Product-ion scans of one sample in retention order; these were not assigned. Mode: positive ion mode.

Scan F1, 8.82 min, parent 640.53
- >50%: 640.43	640.52
- 20-50%: 112.95	226.94	283.26	301.22	637.39	640.93
- 5-20%: 80.11	107.01	129.99	158.96	234.93	259.13	391.23	403.11	449.26	622.09

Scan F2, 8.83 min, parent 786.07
- >50%: 786.05
- 20-50%: 217.08	226.95	344.03	445.34	458.41	477.36	546.50	623.07	727.21	784.13	786.17
- 5-20%: 122.10	128.61	175.03	225.04	277.18	696.05

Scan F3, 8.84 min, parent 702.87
- >50%: 226.95
- 20-50%: 158.96
- 5-20%: 90.99	121.07	176.98	181.08	223.10	227.95	234.47	345.20	362.92	413.30	595.48	648.43	666.08	699.95	700.81	702.57

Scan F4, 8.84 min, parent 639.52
- >50%: 639.52
- 5-20%: 77.73	158.96	253.25	263.09	279.10	283.26	310.31	312.29	351.22	375.26	381.22	388.78	389.30	437.18	439.20	637.48	639.42

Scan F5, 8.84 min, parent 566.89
- >50%: 226.95
- 20-50%: 158.96	564.37
- 5-20%: 97.78	173.06	207.14	225.04	228.95	260.14	281.30	309.17	311.12	343.17	421.30	463.34	478.28	520.27	564.48

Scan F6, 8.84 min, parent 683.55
- >50%: 683.55
- 5-20%: 121.10	149.05	165.09	276.39	298.15	347.22	377.21	381.30	445.33	447.94	547.45	610.61	681.47	683.29	683.42	683.43	683.45

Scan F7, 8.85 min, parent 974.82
- >50%: 226.95
- 20-50%: 158.96	362.93	430.91
- 5-20%: 90.98	226.86	227.95	298.08	329.25	451.21	451.86	498.91	653.77	671.30	777.79	970.12	972.14	972.20

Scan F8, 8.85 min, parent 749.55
- >50%: 226.95	270.98	749.54
- 20-50%: 82.14	115.09	135.00	185.11	314.29	406.90	423.31	487.35	504.40	519.25	532.50	587.54	594.41	685.25	729.07

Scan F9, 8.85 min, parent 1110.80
- >50%: 226.95
- 20-50%: 362.93	430.91	1109.15
- 5-20%: 63.70	86.41	101.99	175.96	257.96	297.05	311.92	347.61	395.14	423.25	550.18	717.91	972.82	1111.08

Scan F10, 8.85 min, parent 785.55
- >50%: 158.96	226.95	785.56
- 20-50%: 193.08	215.21	227.04	242.92	275.17	361.27	378.89	445.28	580.01	602.85	687.03	692.45	699.46	783.57	785.46

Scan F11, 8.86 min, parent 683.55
- >50%: 683.54
- 5-20%: 106.82	136.63	146.10	149.05	158.96	167.06	263.08	276.91	313.89	324.64	354.34	413.84	453.28	681.35	681.93	683.46	683.66

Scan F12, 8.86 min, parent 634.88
- >50%: 158.96	226.95
- 20-50%: 579.06	632.53
- 5-20%: 80.42	115.08	144.92	153.05	207.10	277.16	283.27	290.70	326.91	386.78	445.31	575.44	632.94	633.15

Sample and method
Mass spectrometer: maXis
This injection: run type: blank
Title: ICBG Stuffs Upload
Keywords: proteomics
MassIVE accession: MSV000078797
